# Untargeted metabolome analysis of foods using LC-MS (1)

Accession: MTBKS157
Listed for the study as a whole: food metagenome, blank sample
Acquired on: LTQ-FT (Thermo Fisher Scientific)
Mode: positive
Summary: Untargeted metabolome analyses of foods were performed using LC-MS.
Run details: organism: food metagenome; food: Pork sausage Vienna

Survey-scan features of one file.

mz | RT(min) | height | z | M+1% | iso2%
517.716 | 96.00 | 1.4e4 | - | - | -
324.289 | 96.07 | 5.7e4 | 1 | 24 | -
503.457 | 96.07 | 4.7e4 | - | - | -
468.336 | 96.07 | 2.4e4 | - | - | -
601.539 | 96.07 | 1.9e4 | - | - | -
774.556 | 96.07 | 1.8e4 | - | - | -
488.311 | 96.07 | 1.5e4 | - | - | -
538.524 | 96.07 | 9.6e3 | - | - | -
521.340 | 96.07 | 6.6e3 | - | - | -
675.748 | 96.15 | 1.3e4 | - | - | -
542.345 | 96.15 | 7.7e3 | - | - | -
604.296 | 96.23 | 2.5e4 | - | - | -
967.414 | 96.23 | 1.6e4 | - | - | -
681.485 | 96.23 | 9.3e3 | - | - | -
798.563 | 96.23 | 8.8e3 | - | - | -
639.333 | 96.29 | 1.0e4 | - | - | -
1086.625 | 96.36 | 5.1e4 | 1 | 60 | -
281.247 | 96.36 | 2.5e4 | - | - | -
778.608 | 96.36 | 1.3e4 | - | - | -
748.636 | 96.36 | 1.0e4 | - | - | -
776.522 | 96.36 | 7.6e3 | - | - | -
368.222 | 96.44 | 6.8e4 | - | - | -
619.277 | 96.44 | 4.0e4 | 1 | 42 | -
996.612 | 96.44 | 2.1e4 | 1 | 53 | -
544.306 | 96.44 | 1.4e4 | - | - | -
380.315 | 96.44 | 1.3e4 | - | - | -
874.583 | 96.44 | 1.0e4 | - | - | -
856.569 | 96.44 | 8.7e3 | - | - | -
933.670 | 96.50 | 1.4e4 | - | - | -
512.207 | 96.50 | 7.3e3 | - | - | -
483.716 | 96.50 | 6.9e3 | - | - | -
394.295 | 96.50 | 3.9e3 | - | - | -
227.200 | 96.57 | 6.7e4 | 1 | 14 | -
359.260 | 96.57 | 2.6e4 | - | - | -
268.227 | 96.57 | 2.3e4 | - | - | -
516.974 | 96.57 | 1.2e4 | - | - | -
203.179 | 96.57 | 8.8e3 | - | - | -
605.298 | 96.57 | 5.6e3 | - | - | -
360.252 | 96.65 | 6.7e4 | 1 | 24 | -
628.337 | 96.65 | 2.7e4 | - | - | -
469.281 | 96.65 | 1.3e4 | - | - | -
642.354 | 96.65 | 9.1e3 | - | - | -
654.354 | 96.72 | 5.1e4 | 1 | 56 | -
645.293 | 96.72 | 5.0e4 | - | - | -
661.265 | 96.72 | 1.9e4 | - | - | -
671.549 | 96.72 | 1.4e4 | - | - | -
538.222 | 96.72 | 1.3e4 | - | - | -
611.312 | 96.72 | 1.3e4 | - | - | -
668.371 | 96.72 | 9.2e3 | - | - | -
685.524 | 96.72 | 6.0e3 | - | - | -
1088.634 | 96.79 | 3.7e4 | 1 | 42 | -
959.675 | 96.79 | 1.2e4 | - | - | -
748.641 | 96.79 | 1.0e4 | - | - | -
776.505 | 96.79 | 6.3e3 | - | - | -
929.638 | 96.87 | 3.7e4 | 1 | 59 | -
964.820 | 96.87 | 1.7e4 | - | - | -
654.529 | 96.87 | 1.0e4 | - | - | -
403.232 | 96.94 | 3.8e4 | - | - | -
790.378 | 96.94 | 1.6e4 | - | - | -
285.243 | 96.94 | 1.4e4 | - | - | -
425.214 | 96.94 | 1.4e4 | - | - | -
560.320 | 96.94 | 1.2e4 | - | - | -
610.568 | 96.94 | 9.7e3 | - | - | -
484.367 | 96.94 | 3.2e3 | - | - | -
519.210 | 97.02 | 1.2e4 | - | - | -
613.327 | 97.10 | 3.9e4 | 1 | 44 | -
699.351 | 97.10 | 1.8e4 | - | - | -
481.281 | 97.10 | 1.5e4 | - | - | -
726.384 | 97.10 | 9.7e3 | - | - | -
344.294 | 97.17 | 2.3e4 | - | - | -
653.527 | 97.17 | 1.4e4 | - | - | -
673.220 | 97.17 | 9.7e3 | - | - | -
571.279 | 97.17 | 4.1e3 | - | - | -
345.282 | 97.23 | 2.1e4 | - | - | -
847.060 | 97.23 | 7.7e3 | - | - | -
629.357 | 97.30 | 4.2e4 | 1 | 45 | -
695.496 | 97.30 | 1.3e4 | - | - | -
798.570 | 97.30 | 8.3e3 | - | - | -
309.278 | 97.30 | 6.6e3 | - | - | -
298.246 | 97.30 | 5.8e3 | - | - | -
927.610 | 97.36 | 9.4e3 | - | - | -
738.384 | 97.43 | 3.4e4 | 1 | 47 | -
1084.618 | 97.43 | 1.4e4 | - | - | -
1127.631 | 97.43 | 7.7e3 | - | - | -
948.583 | 97.43 | 5.9e3 | - | - | -
656.374 | 97.43 | 5.8e3 | - | - | -
328.274 | 97.48 | 2.4e4 | - | - | -
681.488 | 97.48 | 1.0e4 | - | - | -
329.266 | 97.48 | 8.9e3 | - | - | -
570.458 | 97.48 | 4.9e3 | - | - | -
431.242 | 97.48 | 4.2e3 | - | - | -
520.205 | 97.48 | 4.0e3 | - | - | -
372.253 | 97.54 | 2.9e4 | - | - | -
300.261 | 97.54 | 1.8e4 | - | - | -
533.335 | 97.54 | 1.6e4 | - | - | -
352.284 | 97.54 | 1.4e4 | - | - | -
776.580 | 97.54 | 1.3e4 | - | - | -
800.580 | 97.54 | 9.8e3 | - | - | -
775.566 | 97.54 | 9.7e3 | - | - | -
644.593 | 97.54 | 8.0e3 | - | - | -
644.289 | 97.54 | 7.9e3 | - | - | -
345.227 | 97.54 | 6.4e3 | - | - | -
598.306 | 97.54 | 4.8e3 | - | - | -
284.265 | 97.54 | 4.6e3 | - | - | -
645.293 | 97.61 | 7.1e4 | 1 | 38 | 10
668.299 | 97.61 | 1.4e4 | - | - | -
614.738 | 97.61 | 1.3e4 | - | - | -
639.336 | 97.61 | 1.0e4 | - | - | -
659.260 | 97.61 | 1.0e4 | - | - | -
915.582 | 97.61 | 9.0e3 | - | - | -
301.274 | 97.61 | 8.2e3 | - | - | -
408.277 | 97.61 | 7.4e3 | - | - | -
610.567 | 97.61 | 5.8e3 | - | - | -
521.339 | 97.61 | 4.6e3 | - | - | -
506.253 | 97.68 | 6.7e4 | 1 | 37 | -
452.313 | 97.68 | 3.2e4 | 1 | 24 | -
750.201 | 97.68 | 1.3e4 | - | - | -
967.416 | 97.68 | 1.1e4 | - | - | -
249.206 | 97.68 | 9.6e3 | - | - | -
603.292 | 97.75 | 8.1e4 | - | - | -
573.295 | 97.75 | 8.0e4 | 1 | 43 | -
262.216 | 97.75 | 7.2e4 | 1 | 18 | -
489.226 | 97.75 | 7.0e4 | 1 | 35 | -
602.285 | 97.75 | 5.5e4 | - | - | -
559.280 | 97.75 | 3.1e4 | - | - | -
534.284 | 97.75 | 2.1e4 | - | - | -
995.471 | 97.75 | 8.7e3 | - | - | -
447.218 | 97.75 | 4.1e3 | - | - | -
732.547 | 97.89 | 1.6e4 | - | - | -
535.352 | 97.89 | 1.1e4 | - | - | -
847.049 | 97.89 | 7.4e3 | - | - | -
499.425 | 97.96 | 7.9e4 | 1 | 34 | -
901.600 | 97.96 | 7.0e3 | - | - | -
685.523 | 97.96 | 6.7e3 | - | - | -
912.657 | 98.02 | 2.4e4 | 1 | 66 | -
882.432 | 98.02 | 1.9e4 | 1 | 66 | -
941.542 | 98.02 | 1.6e4 | - | - | -
962.242 | 98.02 | 1.5e4 | - | - | -
420.310 | 98.02 | 1.4e4 | - | - | -
651.343 | 98.02 | 1.3e4 | - | - | -
532.341 | 98.02 | 1.1e4 | - | - | -
1124.115 | 98.02 | 9.0e3 | - | - | -
933.582 | 98.02 | 7.3e3 | - | - | -
964.826 | 98.09 | 1.3e4 | - | - | -
422.294 | 98.09 | 6.9e3 | - | - | -
645.581 | 98.09 | 5.5e3 | - | - | -
253.085 | 98.09 | 4.6e3 | - | - | -
324.289 | 98.17 | 5.8e4 | 1 | 18 | -
536.467 | 98.17 | 3.8e4 | 1 | 38 | -
643.285 | 98.17 | 2.0e4 | - | - | -
675.747 | 98.17 | 9.6e3 | - | - | -
688.521 | 98.25 | 2.4e4 | 1 | 47 | -
440.302 | 98.25 | 7.5e3 | - | - | -
845.085 | 98.25 | 6.8e3 | - | - | -
798.559 | 98.25 | 5.5e3 | - | - | -
702.530 | 98.25 | 5.4e3 | - | - | -
749.531 | 98.25 | 5.0e3 | - | - | -
654.519 | 98.25 | 4.4e3 | - | - | -
278.247 | 98.33 | 6.1e4 | 1 | 20 | -
452.243 | 98.33 | 9.0e3 | - | - | -
597.296 | 98.33 | 8.6e3 | - | - | -
1084.622 | 98.33 | 8.0e3 | - | - | -
665.463 | 98.33 | 7.8e3 | - | - | -
374.307 | 98.33 | 7.2e3 | - | - | -
373.240 | 98.33 | 6.0e3 | - | - | -
447.214 | 98.33 | 4.1e3 | - | - | -
658.512 | 98.41 | 1.1e4 | - | - | -
653.355 | 98.48 | 1.0e4 | - | - | -
644.494 | 98.54 | 3.4e4 | 1 | 23 | -
445.119 | 98.54 | 2.5e4 | 1 | 38 | -
463.131 | 98.54 | 1.6e4 | 1 | 34 | -
657.273 | 98.54 | 1.6e4 | 1 | 49 | -
517.715 | 98.63 | 1.3e4 | - | - | -
505.259 | 98.63 | 1.2e4 | - | - | -
959.683 | 98.63 | 1.1e4 | - | - | -
777.519 | 98.63 | 1.0e4 | - | - | -
254.248 | 98.63 | 9.7e3 | - | - | -
623.160 | 98.63 | 9.4e3 | 3 | 67 | -
311.224 | 98.63 | 4.2e3 | - | - | -
313.237 | 98.63 | 3.0e3 | - | - | -
849.443 | 98.70 | 3.8e4 | 1 | 64 | -
240.232 | 98.70 | 2.9e4 | - | - | -
734.516 | 98.70 | 8.6e3 | - | - | -
624.193 | 98.70 | 7.3e3 | - | - | -
624.457 | 98.70 | 5.0e3 | - | - | -
661.266 | 98.78 | 6.1e4 | 1 | 44 | 10
253.216 | 98.78 | 4.8e4 | 1 | 21 | -
1245.618 | 98.78 | 4.0e4 | 1 | 76 | -
1060.607 | 98.78 | 2.5e4 | 1 | 62 | -
325.273 | 98.78 | 2.1e4 | - | - | -
668.370 | 98.78 | 1.5e4 | - | - | -
652.346 | 98.78 | 1.3e4 | - | - | -
496.280 | 98.78 | 1.2e4 | - | - | -
303.232 | 98.78 | 1.0e4 | - | - | -
614.482 | 98.78 | 9.4e3 | - | - | -
645.592 | 98.78 | 9.3e3 | - | - | -
623.121 | 98.78 | 5.2e3 | - | - | -
934.570 | 98.78 | 5.1e3 | - | - | -
654.353 | 98.85 | 6.1e4 | 1 | 34 | -
600.467 | 98.85 | 3.2e4 | 1 | 33 | -
754.381 | 98.85 | 2.6e4 | - | - | -
538.223 | 98.85 | 2.2e4 | - | - | -
651.344 | 98.85 | 1.4e4 | - | - | -
235.206 | 98.85 | 1.2e4 | - | - | -
653.513 | 98.85 | 6.7e3 | - | - | -
358.237 | 98.98 | 7.3e4 | 1 | 28 | -
875.584 | 98.98 | 1.4e4 | - | - | -
1058.599 | 98.98 | 1.3e4 | - | - | -
800.586 | 98.98 | 1.3e4 | - | - | -
640.561 | 98.98 | 1.0e4 | - | - | -
521.336 | 98.98 | 9.8e3 | - | - | -
668.604 | 98.98 | 7.6e3 | - | - | -
267.268 | 98.98 | 5.6e3 | - | - | -
266.248 | 99.06 | 4.0e4 | - | - | -
665.459 | 99.06 | 9.9e3 | - | - | -
671.543 | 99.06 | 6.8e3 | - | - | -
708.512 | 99.14 | 1.5e4 | - | - | -
801.577 | 99.20 | 5.7e3 | - | - | -
556.441 | 99.25 | 3.9e4 | 1 | 34 | -
464.349 | 99.25 | 2.9e4 | 1 | 35 | -
394.238 | 99.25 | 1.3e4 | - | - | -
610.562 | 99.25 | 1.1e4 | - | - | -
287.146 | 99.25 | 9.7e3 | - | - | -
497.312 | 99.30 | 7.7e4 | 1 | 36 | -
798.540 | 99.30 | 3.0e4 | - | - | -
415.295 | 99.30 | 2.7e4 | - | - | -
669.390 | 99.30 | 2.4e4 | 1 | 55 | -
962.244 | 99.30 | 2.1e4 | - | - | -
750.203 | 99.30 | 2.0e4 | - | - | -
570.458 | 99.30 | 2.0e4 | - | - | -
1122.356 | 99.30 | 1.9e4 | - | - | -
429.311 | 99.30 | 1.8e4 | - | - | -
883.438 | 99.30 | 1.5e4 | - | - | -
359.259 | 99.30 | 9.1e3 | - | - | -
446.326 | 99.37 | 5.5e4 | 1 | 27 | -
789.479 | 99.37 | 4.5e4 | - | - | -
1046.697 | 99.37 | 3.9e4 | 1 | 78 | -
649.556 | 99.37 | 3.6e4 | 1 | 41 | -
614.737 | 99.37 | 2.4e4 | - | - | -
733.502 | 99.37 | 1.7e4 | - | - | -
959.672 | 99.37 | 1.6e4 | - | - | -
516.971 | 99.37 | 1.5e4 | - | - | -
485.340 | 99.37 | 1.5e4 | - | - | -
406.234 | 99.37 | 1.4e4 | - | - | -
709.513 | 99.37 | 1.1e4 | - | - | -
539.414 | 99.37 | 1.0e4 | - | - | -
665.469 | 99.37 | 9.6e3 | - | - | -
384.336 | 99.37 | 6.3e3 | - | - | -
967.420 | 99.43 | 2.1e4 | - | - | -
612.645 | 99.43 | 1.9e4 | - | - | -
675.749 | 99.43 | 1.6e4 | - | - | -
355.283 | 99.49 | 2.8e4 | - | - | -
495.388 | 99.49 | 1.4e4 | - | - | -
526.431 | 99.60 | 1.6e4 | - | - | -
512.416 | 99.67 | 4.1e4 | 1 | 29 | -
1032.684 | 99.73 | 3.0e4 | - | - | -
770.507 | 99.73 | 1.7e4 | - | - | -
401.279 | 99.73 | 1.4e4 | - | - | -
452.242 | 99.79 | 8.7e4 | 1 | 28 | -
483.297 | 99.79 | 6.4e4 | 1 | 33 | -
474.226 | 99.79 | 1.8e4 | - | - | -
392.222 | 99.79 | 1.6e4 | - | - | -
468.389 | 99.85 | 3.8e4 | - | - | -
753.302 | 99.85 | 3.4e4 | 1 | 36 | -
521.253 | 99.85 | 1.7e4 | - | - | -
747.389 | 99.85 | 1.5e4 | - | - | -
516.974 | 99.85 | 1.3e4 | - | - | -
639.336 | 99.85 | 9.8e3 | - | - | -
1059.589 | 99.85 | 8.1e3 | - | - | -
451.362 | 99.90 | 2.9e4 | - | - | -
482.405 | 99.90 | 2.0e4 | - | - | -
476.314 | 99.90 | 1.1e4 | - | - | -
739.333 | 99.95 | 2.0e4 | - | - | -
591.514 | 99.95 | 1.4e4 | - | - | -
653.361 | 99.95 | 6.0e3 | - | - | -
533.281 | 100.00 | 1.5e4 | - | - | -
653.576 | 100.05 | 6.2e4 | 1 | 59 | -
1250.150 | 100.05 | 3.8e4 | 1 | 103 | 69
1015.840 | 100.05 | 1.5e4 | - | - | -
641.568 | 100.05 | 1.4e4 | - | - | -
394.297 | 100.05 | 6.3e3 | - | - | -
750.585 | 100.10 | 7.3e4 | 1 | 60 | -
951.837 | 100.10 | 5.7e4 | 1 | 67 | -
494.255 | 100.10 | 2.9e4 | - | - | -
466.327 | 100.10 | 1.2e4 | - | - | -
253.084 | 100.10 | 6.8e3 | - | - | -
424.363 | 100.15 | 6.6e4 | - | - | -
438.378 | 100.15 | 5.6e4 | - | - | -
407.336 | 100.15 | 4.3e4 | - | - | -
426.288 | 100.15 | 3.3e4 | - | - | -
429.318 | 100.15 | 3.2e4 | - | - | -
843.092 | 100.15 | 3.0e4 | - | - | -
464.313 | 100.15 | 3.0e4 | - | - | -
412.289 | 100.15 | 2.4e4 | - | - | -
440.268 | 100.15 | 2.2e4 | - | - | -
454.282 | 100.15 | 2.0e4 | - | - | -
613.561 | 100.15 | 1.9e4 | - | - | -
431.244 | 100.15 | 1.5e4 | - | - | -
391.286 | 100.15 | 1.4e4 | - | - | -
358.277 | 100.15 | 1.4e4 | - | - | -
287.146 | 100.15 | 9.2e3 | - | - | -
281.247 | 100.15 | 8.8e3 | - | - | -
625.327 | 100.21 | 5.2e4 | - | - | -
283.263 | 100.21 | 4.7e4 | - | - | -
413.232 | 100.21 | 1.9e4 | - | - | -
570.355 | 100.21 | 1.8e4 | - | - | -
422.295 | 100.21 | 1.5e4 | - | - | -
498.451 | 100.21 | 1.5e4 | - | - | -
458.276 | 100.21 | 1.3e4 | - | - | -
344.222 | 100.21 | 1.3e4 | - | - | -
748.526 | 100.28 | 7.0e4 | 1 | 36 | 71
363.310 | 100.28 | 6.8e4 | - | - | -
669.390 | 100.28 | 6.7e4 | - | - | -
394.352 | 100.28 | 6.6e4 | - | - | -
380.336 | 100.28 | 6.2e4 | - | - | -
385.292 | 100.28 | 4.8e4 | - | - | -
776.516 | 100.28 | 3.6e4 | - | - | -
875.592 | 100.28 | 2.4e4 | - | - | -
775.565 | 100.28 | 2.3e4 | - | - | -
656.376 | 100.28 | 2.1e4 | - | - | -
1120.599 | 100.28 | 1.5e4 | - | - | -
597.301 | 100.28 | 1.2e4 | - | - | -
882.428 | 100.34 | 6.3e4 | 1 | 52 | -
570.457 | 100.34 | 3.4e4 | - | - | -
800.582 | 100.34 | 2.7e4 | - | - | -
655.375 | 100.34 | 2.7e4 | - | - | -
614.483 | 100.34 | 2.5e4 | - | - | -
516.972 | 100.34 | 2.0e4 | - | - | -
536.331 | 100.34 | 1.0e4 | - | - | -
671.540 | 100.34 | 9.3e3 | - | - | -
422.256 | 100.34 | 5.9e3 | - | - | -
319.284 | 100.41 | 5.2e4 | - | - | -
350.326 | 100.41 | 5.2e4 | - | - | -
336.311 | 100.41 | 4.5e4 | - | - | -
341.265 | 100.41 | 3.8e4 | - | - | -
734.510 | 100.41 | 3.6e4 | - | - | -
547.355 | 100.41 | 2.1e4 | - | - | -
909.447 | 100.41 | 1.7e4 | - | - | -
622.306 | 100.41 | 1.3e4 | - | - | -
764.535 | 100.47 | 6.2e4 | 1 | 57 | -
708.511 | 100.47 | 5.8e4 | 1 | 62 | -
279.232 | 100.47 | 4.8e4 | - | - | -
526.431 | 100.47 | 3.4e4 | - | - | -
908.456 | 100.47 | 2.2e4 | - | - | -
497.340 | 100.47 | 8.5e3 | - | - | -
746.389 | 100.54 | 8.9e4 | 1 | 48 | -
753.302 | 100.54 | 4.9e4 | - | - | -
478.259 | 100.54 | 1.8e4 | - | - | -
776.509 | 100.61 | 4.0e4 | 1 | 53 | -
490.329 | 100.61 | 3.2e4 | - | - | -
638.327 | 100.61 | 1.9e4 | - | - | -
1122.351 | 100.61 | 1.9e4 | - | - | -
685.440 | 100.68 | 1.7e4 | - | - | -
613.688 | 100.68 | 1.4e4 | - | - | -
346.310 | 100.68 | 9.7e3 | - | - | -
649.325 | 100.76 | 3.0e4 | - | - | -
1120.617 | 100.76 | 2.4e4 | - | - | -
413.337 | 100.76 | 1.7e4 | - | - | -
927.687 | 100.83 | 4.7e4 | - | - | -
438.378 | 100.83 | 1.4e4 | - | - | -
521.345 | 100.83 | 1.0e4 | - | - | -
496.419 | 100.83 | 8.9e3 | - | - | -
733.506 | 100.90 | 7.7e4 | - | - | -
452.244 | 100.90 | 4.4e4 | - | - | -
1124.104 | 100.90 | 2.2e4 | - | - | -
392.268 | 100.90 | 1.2e4 | - | - | -
645.462 | 100.96 | 7.3e4 | - | - | -
398.232 | 100.96 | 3.8e4 | - | - | -
252.232 | 100.96 | 3.8e4 | - | - | -
614.739 | 100.96 | 3.3e4 | - | - | -
452.313 | 100.96 | 3.0e4 | - | - | -
276.232 | 100.96 | 2.5e4 | - | - | -
938.865 | 101.02 | 8.9e4 | - | - | -
953.852 | 101.02 | 4.5e4 | - | - | -
547.358 | 101.02 | 2.7e4 | - | - | -
747.087 | 101.02 | 2.7e4 | - | - | -
336.325 | 101.02 | 2.2e4 | - | - | -
677.016 | 101.02 | 2.2e4 | - | - | -
653.357 | 101.06 | 7.5e4 | - | - | -
329.304 | 101.06 | 7.2e4 | - | - | -
404.220 | 101.06 | 4.6e4 | - | - | -
311.294 | 101.06 | 3.2e4 | - | - | -
908.447 | 101.06 | 3.0e4 | - | - | -
562.069 | 101.06 | 2.6e4 | - | - | -
839.167 | 101.06 | 1.7e4 | - | - | -
909.461 | 101.06 | 1.0e4 | - | - | -
382.203 | 101.09 | 1.7e4 | - | - | -
685.526 | 101.09 | 1.1e4 | - | - | -
570.456 | 101.14 | 1.6e4 | - | - | -
341.252 | 101.14 | 1.3e4 | - | - | -
849.443 | 101.21 | 4.9e4 | - | - | -
453.310 | 101.28 | 6.4e4 | - | - | -
362.305 | 101.28 | 2.2e4 | - | - | -
476.315 | 101.36 | 8.0e4 | - | - | -
330.279 | 101.36 | 6.3e4 | - | - | -
336.289 | 101.36 | 3.1e4 | - | - | -
526.432 | 101.36 | 1.7e4 | - | - | -
717.532 | 101.36 | 1.3e4 | - | - | -
849.455 | 101.44 | 2.5e4 | - | - | -
408.277 | 101.44 | 2.1e4 | - | - | -
